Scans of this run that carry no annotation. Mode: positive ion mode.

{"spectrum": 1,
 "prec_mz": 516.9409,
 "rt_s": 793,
 "Mz": [91.0542,113.0148,143.0251,144.0321,145.0222,146.0293,146.9757,148.9728,148.9911,171.0200,173.0172,179.0016,180.0053,180.9988,182.0023,182.9960,206.9965,208.0002,208.9937,242.9733,243.9765,244.9703,245.9738,246.9673,255.9507,257.9478,272.9771,274.9742,351.2061,443.3419,487.3314,488.3348,514.9437,516.9407],
 "intensity": [2,3,33,9,8,2,4,2,3,11,3,60,5,31,2,3,49,4,26,100,10,91,8,17,6,5,6,5,3,3,23,4,9,20]}

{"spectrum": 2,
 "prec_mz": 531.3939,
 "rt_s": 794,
 "Mz": [135.1169,258.1491,259.0704,272.1635,300.1606,301.1642,395.1960,396.1990,503.3275,529.3427,529.3781,531.3934],
 "intensity": [5,5,5,4,3,3,7,4,5,4,9,100]}

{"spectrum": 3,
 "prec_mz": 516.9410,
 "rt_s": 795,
 "Mz": [113.0147,143.0251,144.0320,145.0224,146.9757,148.9911,171.0201,173.0173,179.0016,180.0051,180.9987,182.9961,206.9965,208.0000,208.9937,242.9733,243.9767,244.9703,245.9737,246.9675,255.9508,257.9479,272.9774,274.9744,351.2061,443.3417,487.3312,488.3347,514.9437,516.9410],
 "intensity": [3,30,8,7,4,2,10,2,53,4,29,2,44,4,23,100,9,85,7,15,5,4,5,5,4,3,26,4,8,17]}

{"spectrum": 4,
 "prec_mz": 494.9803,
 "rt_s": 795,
 "Mz": [86.0058,113.0150,130.0412,143.0251,144.0322,145.0224,146.0292,146.9757,148.9729,148.9910,166.0178,168.0149,171.0202,173.0172,179.0017,180.0054,180.9988,182.9960,183.9976,206.9966,208.0002,208.9937,242.9732,243.9768,244.9703,245.9740,246.9676,251.0162,252.0194,253.0134,254.0161,255.0107,492.9831,494.9805],
 "intensity": [8,3,3,34,8,9,2,4,2,3,28,15,10,3,59,4,33,3,4,43,4,23,100,8,85,6,18,56,6,33,3,4,4,9]}

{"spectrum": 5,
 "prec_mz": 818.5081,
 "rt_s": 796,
 "Mz": [184.0729,242.1896,242.9736,244.9704,300.2333,332.2575,390.3156,446.3074,487.3299,545.3386,774.5206,814.4795,815.4811,816.4921,818.5092],
 "intensity": [6,4,5,5,4,4,4,4,5,4,3,4,8,14,100]}

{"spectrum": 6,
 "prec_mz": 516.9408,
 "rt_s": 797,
 "Mz": [113.0150,143.0252,144.0322,145.0224,146.9758,148.9911,171.0201,173.0173,179.0018,180.0053,180.9989,182.9961,206.9966,208.0002,208.9938,242.9733,243.9767,244.9704,245.9740,246.9675,255.9510,257.9480,272.9773,274.9743,351.2062,443.3418,487.3316,488.3349,514.9440,516.9412],
 "intensity": [3,29,8,7,3,2,9,2,52,4,27,2,41,4,22,100,9,81,7,14,5,4,5,4,4,3,30,5,8,16]}

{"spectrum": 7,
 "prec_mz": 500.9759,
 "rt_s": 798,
 "Mz": [86.0059,143.0249,144.0311,145.0222,146.0280,166.0177,168.0148,170.0119,171.0190,173.0173,179.0018,180.0054,180.9987,182.0023,182.9963,206.9964,208.9940,209.9974,210.9906,242.9734,243.9772,244.9704,245.9740,246.9678,247.9712,248.9648,251.0167,252.0195,253.0135,254.0161,255.0103,256.0130,497.9803,498.9756,499.3310,499.3673],
 "intensity": [7,18,5,24,6,5,24,11,7,7,13,4,52,9,23,10,36,6,19,9,4,71,18,100,12,24,8,4,42,11,28,4,4,13,6,10]}

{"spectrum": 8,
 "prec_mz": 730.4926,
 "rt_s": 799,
 "Mz": [184.0726,429.3246,686.5034,687.5067,688.5084,727.5034,728.5032,730.4932],
 "intensity": [7,4,25,12,3,5,3,100]}

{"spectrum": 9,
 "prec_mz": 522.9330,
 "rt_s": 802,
 "Mz": [143.0254,144.0313,145.0224,146.0287,171.0202,173.0169,179.0018,180.0053,180.9988,182.0025,182.9961,206.9969,208.9939,209.9969,210.9912,242.9734,243.9765,244.9704,245.9738,246.9674,247.9713,248.9647,257.9482,259.9450,274.9745,276.9714,488.3349,489.3391,505.3422,519.3576,519.9417,520.3040,520.3606,520.9352,521.3644,522.9324],
 "intensity": [19,6,21,6,6,6,20,4,55,7,20,15,42,7,16,16,5,95,20,100,13,17,4,5,4,5,19,4,6,6,5,4,67,26,16,7]}

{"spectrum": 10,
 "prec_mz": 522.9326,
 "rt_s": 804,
 "Mz": [143.0254,144.0311,145.0223,146.0284,171.0203,173.0171,179.0017,180.9989,182.0021,182.9961,206.9967,208.0006,208.9937,209.9973,210.9910,242.9733,243.9769,244.9701,245.9736,246.9673,247.9707,248.9648,257.9472,259.9449,274.9736,276.9710,300.1583,488.3347,505.3412,506.3452,519.9407,520.3046,520.3602,520.9352,521.3637,522.9328],
 "intensity": [19,5,20,6,6,6,22,54,7,20,15,4,42,7,17,16,5,96,19,100,13,18,4,4,4,5,5,12,20,6,5,8,42,25,10,7]}

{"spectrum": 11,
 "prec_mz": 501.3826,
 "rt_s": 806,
 "Mz": [143.0253,144.0326,146.9756,166.0180,171.0201,179.0017,180.9989,201.9939,206.9967,208.9937,242.9731,243.9771,244.9703,246.9678,262.0152,486.3604,499.3683,501.3828],
 "intensity": [4,1,1,1,1,8,2,1,6,1,21,1,4,1,2,1,1,100]}

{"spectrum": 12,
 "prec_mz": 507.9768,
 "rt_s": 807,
 "Mz": [113.0148,143.0251,144.0319,145.0224,146.0289,146.9760,148.9728,166.0176,171.0200,173.0172,179.0016,180.0054,180.9987,182.0029,182.9957,203.9916,206.9966,208.0002,208.9938,210.9908,242.9732,243.9766,244.9702,245.9739,246.9674,247.9714,262.0157,264.0127,266.0099,459.3363,505.3416,505.9789,506.3444,507.9768],
 "intensity": [2,25,6,9,3,2,2,2,8,3,38,3,32,2,4,3,27,3,24,3,65,8,100,9,28,2,7,11,3,2,14,3,5,3]}

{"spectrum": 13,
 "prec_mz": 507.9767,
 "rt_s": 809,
 "Mz": [143.0252,144.0318,145.0222,146.0289,146.9755,148.9724,171.0198,173.0168,179.0016,180.0052,180.9988,182.0025,182.9963,203.9917,206.9965,208.0001,208.9936,209.9974,210.9910,242.9731,243.9768,244.9702,245.9737,246.9673,247.9715,262.0158,264.0125,266.0102,459.3363,505.3415,505.3922,505.9800,506.3442,507.9773],
 "intensity": [25,7,9,2,3,2,7,3,35,4,32,3,4,2,27,3,25,2,3,66,8,100,8,29,2,7,11,3,2,16,2,3,7,3]}

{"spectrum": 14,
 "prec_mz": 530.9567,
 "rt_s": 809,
 "Mz": [86.0057,113.0150,143.0252,144.0320,145.0223,146.9755,166.0172,171.0202,179.0015,180.0048,180.9987,201.9941,203.9916,206.9966,207.9996,208.9936,242.9731,243.9766,244.9700,245.9741,246.9672,286.9926,287.9960,288.9898,289.9917,290.9873,528.9593,530.9575],
 "intensity": [4,2,30,7,6,3,3,8,53,4,28,13,9,44,4,21,100,9,78,6,14,29,3,26,2,5,4,8]}

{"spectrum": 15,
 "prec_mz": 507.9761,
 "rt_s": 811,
 "Mz": [135.1156,143.0254,144.0320,145.0224,146.0284,148.9725,159.0559,161.1312,171.0204,173.0171,179.0019,180.0049,180.9988,182.0013,182.9956,206.9969,207.9997,208.9938,210.9909,223.0275,242.9731,243.9758,244.9703,245.9736,246.9674,262.0161,264.0123,266.0091,388.2626,444.2519,459.3363,476.2801,505.3416,505.3958,505.9790,506.3419],
 "intensity": [3,24,6,9,2,3,3,4,7,3,37,4,36,2,4,28,2,23,2,5,66,8,100,8,26,7,12,4,4,5,4,3,24,8,3,13]}

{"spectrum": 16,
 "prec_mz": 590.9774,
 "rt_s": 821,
 "Mz": [91.0539,135.1162,143.0253,144.0322,145.0229,146.0266,146.9762,148.9727,166.0171,171.0201,179.0015,180.0051,180.9989,182.9960,201.9944,203.9916,205.9885,206.9965,207.9999,208.9938,210.9909,242.9731,243.9771,244.9702,245.9737,246.9671,347.0137,348.0165,349.0109,350.0147,351.0082,557.3380,588.9815,589.3304,589.3622,590.9772],
 "intensity": [3,4,26,8,6,20,4,3,3,9,58,4,33,3,27,23,4,59,5,31,3,100,8,78,7,15,44,5,36,4,8,4,11,4,7,25]}

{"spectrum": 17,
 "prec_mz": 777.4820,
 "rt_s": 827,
 "Mz": [184.0726,388.2505,467.3047,468.3088,482.3277,483.3329,484.3382,497.3513,498.3551,499.3581,511.3306,526.3167,527.3231,541.3414,542.3450,543.3491,585.3307,586.3350,587.3384,689.5024,733.4930,734.4967,775.4713,777.4820],
 "intensity": [3,1,5,2,9,6,1,4,1,1,1,1,1,6,3,1,9,4,1,1,2,1,1,100]}

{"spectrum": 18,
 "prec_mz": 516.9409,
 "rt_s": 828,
 "Mz": [135.1162,143.0253,144.0320,145.0223,146.9759,161.1320,171.0202,179.0018,180.0055,180.9988,206.9967,207.9999,208.9938,242.9733,243.9769,244.9704,245.9739,246.9677,255.9512,257.9483,272.9776,274.9748,299.1748,514.3426,514.9445,515.3987,516.9410],
 "intensity": [12,24,7,6,3,2,7,49,3,25,38,3,20,100,8,75,6,14,4,3,5,4,2,4,7,38,14]}

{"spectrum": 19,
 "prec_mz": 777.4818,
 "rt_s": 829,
 "Mz": [184.0726,447.3368,448.2816,467.3046,468.3083,482.3282,483.3332,484.3387,497.3517,498.3553,511.2946,511.3307,526.3184,527.3235,541.3416,542.3457,543.3492,585.3313,586.3349,587.3383,689.5037,733.4922,734.4970,777.4826],
 "intensity": [1,1,1,5,1,8,5,1,4,2,1,1,1,1,6,3,1,9,4,1,1,2,1,100]}

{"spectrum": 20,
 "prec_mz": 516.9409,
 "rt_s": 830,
 "Mz": [135.1164,143.0252,144.0321,145.0224,146.9759,171.0201,179.0017,180.0055,180.9989,206.9966,208.0005,208.9938,242.9731,243.9768,244.9703,245.9740,246.9675,255.9507,257.9480,272.9778,274.9746,299.1753,514.3417,514.9438,515.3985,516.9413],
 "intensity": [6,20,5,4,2,7,41,3,21,32,3,15,86,7,65,4,11,3,3,4,3,2,4,6,100,11]}

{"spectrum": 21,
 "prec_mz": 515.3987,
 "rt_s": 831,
 "Mz": [143.0251,144.0323,145.0223,146.9757,171.0203,179.0019,180.0057,180.9991,206.9968,208.0008,208.9941,242.9734,243.9764,244.9706,245.9734,246.9673,255.9509,272.9784,274.9746,299.1762,483.3015,500.3758,515.3987],
 "intensity": [7,2,1,1,2,15,1,5,11,1,4,33,3,18,2,1,1,1,1,1,1,1,100]}

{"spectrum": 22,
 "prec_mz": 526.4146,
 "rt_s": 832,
 "Mz": [86.0058,113.0149,130.0414,143.0252,144.0327,146.9757,148.9914,166.0179,171.0200,179.0018,180.9989,201.9945,203.9916,206.9967,208.9938,242.9736,243.9770,244.9704,255.9511,286.9930,288.9901],
 "intensity": [4,2,2,29,7,4,2,3,9,65,7,24,4,56,6,100,4,23,4,51,9]}

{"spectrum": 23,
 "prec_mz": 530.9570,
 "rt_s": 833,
 "Mz": [86.0058,113.0149,130.0413,143.0252,144.0320,145.0223,146.9757,148.9911,166.0179,171.0200,173.0173,179.0020,180.0053,180.9988,182.9960,201.9944,203.9914,205.9885,206.9967,208.0001,208.9937,210.9910,242.9739,243.9766,244.9708,245.9736,246.9673,255.9507,257.9479,286.9930,287.9957,288.9899,289.9927,290.9868,528.9595,530.9567],
 "intensity": [13,5,5,54,15,14,8,5,6,19,4,61,8,54,4,34,28,5,65,8,47,4,100,19,91,14,30,5,4,60,7,57,6,11,15,32]}

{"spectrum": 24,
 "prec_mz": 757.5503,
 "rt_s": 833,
 "Mz": [134.0959,180.1010,181.1050,300.2318,332.2575,333.2614,334.2640,426.2992,427.3033],
 "intensity": [14,35,4,4,100,22,3,47,13]}

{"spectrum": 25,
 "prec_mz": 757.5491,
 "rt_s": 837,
 "Mz": [134.0960,180.1014,181.1044,184.0731,196.1328,230.1530,300.2326,332.2576,333.2608,334.2645,426.2993,427.3030],
 "intensity": [16,37,5,3,3,2,4,100,22,2,50,15]}

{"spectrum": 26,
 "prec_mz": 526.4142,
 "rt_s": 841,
 "Mz": [86.0058,113.0149,130.0414,143.0252,144.0328,146.9756,148.9913,166.0178,171.0199,179.0017,180.9988,201.9943,203.9916,206.9966,208.9937,242.9734,243.9769,244.9703,255.9509,286.9930,288.9900],
 "intensity": [4,2,2,27,6,4,2,3,8,63,6,22,3,53,5,100,3,22,4,47,8]}

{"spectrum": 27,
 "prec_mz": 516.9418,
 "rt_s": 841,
 "Mz": [135.1163,143.0252,144.0315,145.0222,146.9754,171.0199,173.0171,179.0019,180.0053,180.9990,206.9967,208.0003,208.9937,242.9732,243.9765,244.9704,245.9735,246.9677,255.9510,257.9480,272.9775,274.9754,300.1585,366.1576,381.1801,382.1839,439.3085,514.9438,515.3989,516.9403],
 "intensity": [2,24,5,6,3,8,2,50,4,26,38,3,17,100,8,76,6,14,4,4,4,4,2,2,19,4,2,6,56,13]}

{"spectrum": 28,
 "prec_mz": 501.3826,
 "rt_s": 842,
 "Mz": [256.1324,271.1566,499.3330,499.4044,501.3831],
 "intensity": [8,8,14,19,100]}

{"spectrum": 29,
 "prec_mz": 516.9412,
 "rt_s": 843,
 "Mz": [113.0151,135.1162,143.0255,144.0324,145.0232,146.9754,148.9908,171.0204,179.0018,180.0056,180.9990,206.9968,208.0006,208.9939,242.9733,243.9772,244.1684,244.9704,245.9747,246.9677,255.9507,257.9479,270.1846,272.2007,272.9784,274.9747,288.1953,381.1807,382.1832,501.3465,514.9450,515.3990,516.9422],
 "intensity": [2,2,23,7,6,3,2,8,52,4,25,40,3,20,100,6,3,74,6,13,4,3,2,4,4,4,5,11,3,2,5,32,12]}

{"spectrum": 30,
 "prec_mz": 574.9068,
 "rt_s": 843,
 "Mz": [86.0059,143.0254,144.0329,145.0230,146.0304,171.0201,172.0275,179.0020,180.0044,180.9987,201.9948,203.9915,206.9968,208.9941,222.9509,224.9491,242.9734,243.9776,244.9706,245.9445,246.9673,247.9418,250.9466,252.9442,286.9229,286.9937,288.9208,288.9904,289.9240,290.9178,330.9428,332.9399,334.9374,572.9100,573.3327,574.9068],
 "intensity": [9,35,36,8,7,15,6,67,6,34,14,10,68,29,11,11,100,9,71,12,10,18,12,10,52,31,71,23,6,17,22,32,7,7,18,22]}

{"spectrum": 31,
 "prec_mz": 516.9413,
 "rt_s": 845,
 "Mz": [113.0150,135.1160,143.0254,144.0323,145.0223,146.9760,171.0201,179.0017,180.0051,180.9990,182.0031,206.9967,208.0001,208.9940,242.9732,243.9767,244.9703,245.9739,246.9676,255.9510,257.9472,270.1855,272.2003,272.9773,274.9743,288.1957,381.1799,514.9443,515.3988,516.9407],
 "intensity": [3,2,29,7,7,4,10,57,4,25,2,44,3,25,100,8,78,6,14,5,4,2,5,5,4,6,11,5,24,13]}

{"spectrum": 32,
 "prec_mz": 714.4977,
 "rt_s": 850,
 "Mz": [405.2385,498.3234,670.5084,671.5118,672.5147,714.4980],
 "intensity": [8,5,27,10,4,100]}

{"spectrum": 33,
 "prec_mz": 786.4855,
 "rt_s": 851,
 "Mz": [86.0955,124.9985,184.0726,185.0770,286.1793,461.3524,680.4914,681.4990,724.4822,768.4731,782.5690,783.4964,783.5721,784.4739,786.4839],
 "intensity": [4,4,100,8,14,32,5,4,8,5,8,6,9,5,51]}

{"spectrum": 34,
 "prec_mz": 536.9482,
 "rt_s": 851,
 "Mz": [86.0058,143.0253,144.0312,145.0224,146.0284,148.9727,171.0201,173.0173,179.0019,180.0055,180.9988,182.0025,182.9960,203.9915,205.9887,206.9964,207.9989,208.9937,209.9973,210.9910,242.9733,243.9770,244.9702,245.9739,246.9674,247.9710,248.9651,286.9930,288.9901,289.9921,290.9869,291.9898,292.9843,533.9567,534.9511,536.9482],
 "intensity": [7,23,7,24,7,4,8,8,24,5,70,9,25,18,18,21,5,55,8,21,16,5,99,21,100,13,17,4,28,7,33,5,7,4,23,6]}

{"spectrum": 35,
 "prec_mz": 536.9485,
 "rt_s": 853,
 "Mz": [86.0059,143.0253,144.0312,145.0224,146.0286,148.9727,171.0199,173.0173,179.0016,180.0050,180.9987,182.0025,182.9962,203.9918,205.9888,206.9966,207.9984,208.9938,209.9971,210.9910,242.9736,243.9767,244.9704,245.9738,246.9675,247.9711,248.9651,288.9901,289.9924,290.9870,291.9896,292.9842,505.3423,533.9567,534.9515,536.9487],
 "intensity": [7,24,7,23,6,4,7,7,24,5,68,10,25,18,18,20,5,54,8,20,17,6,99,20,100,12,17,28,7,33,5,7,6,4,21,6]}

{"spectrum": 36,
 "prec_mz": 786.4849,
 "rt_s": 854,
 "Mz": [184.0725,185.0762,286.1783,461.3515,515.3250,680.4941,681.4941,724.4816,725.4861,768.4702,782.5678,783.4930,783.5709,784.4970,786.4834],
 "intensity": [100,8,12,25,4,10,4,9,6,12,7,6,9,9,68]}

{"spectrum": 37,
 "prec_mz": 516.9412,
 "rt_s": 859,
 "Mz": [135.1161,143.0254,144.0320,145.0224,146.9759,161.1317,171.0200,179.0019,180.0056,180.9988,182.9954,203.1423,206.9968,208.0001,208.9939,242.9733,243.9766,244.9704,245.9744,246.9681,255.9511,257.9477,272.2000,272.9776,274.9750,288.1952,289.1982,381.1804,514.9445,515.3271,515.3994,516.9413],
 "intensity": [4,24,7,6,3,4,8,52,3,24,2,3,38,3,19,100,8,73,6,13,5,3,7,4,4,29,2,3,6,5,3,14]}

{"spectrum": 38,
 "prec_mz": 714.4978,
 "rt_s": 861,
 "Mz": [184.0722,405.2375,454.3343,455.3412,464.3518,498.3241,670.5086,671.5117,672.5145,714.4980],
 "intensity": [3,3,2,2,2,3,24,13,3,100]}

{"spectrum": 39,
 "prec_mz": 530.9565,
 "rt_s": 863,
 "Mz": [86.0060,113.0150,130.0412,143.0254,144.0324,145.0224,146.9757,148.9911,166.0175,171.0201,173.0175,179.0018,180.0056,180.9989,182.0022,182.9960,201.9943,203.9915,205.9887,206.9967,208.0005,208.9939,242.9732,243.9768,244.9703,245.9736,246.9676,255.9510,257.9481,286.9929,287.9951,288.9900,289.9930,290.9871,528.9595,530.9565],
 "intensity": [6,3,3,30,8,7,4,2,3,10,2,60,4,31,2,2,18,14,2,50,4,25,100,9,77,6,13,2,2,30,3,25,2,5,5,12]}

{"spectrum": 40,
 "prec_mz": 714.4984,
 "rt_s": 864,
 "Mz": [184.0724,464.3533,670.5079,671.5114,714.4987],
 "intensity": [3,6,20,10,100]}

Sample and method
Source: Dysidea (sponge)
Study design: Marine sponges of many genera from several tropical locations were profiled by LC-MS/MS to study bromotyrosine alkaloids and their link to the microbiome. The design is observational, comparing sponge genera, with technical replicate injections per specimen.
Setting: Solomon Islands
Method: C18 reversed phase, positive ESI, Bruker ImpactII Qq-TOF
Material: frozen sponge tissue
Extract: dichloromethane-methanol (1:1)
Study: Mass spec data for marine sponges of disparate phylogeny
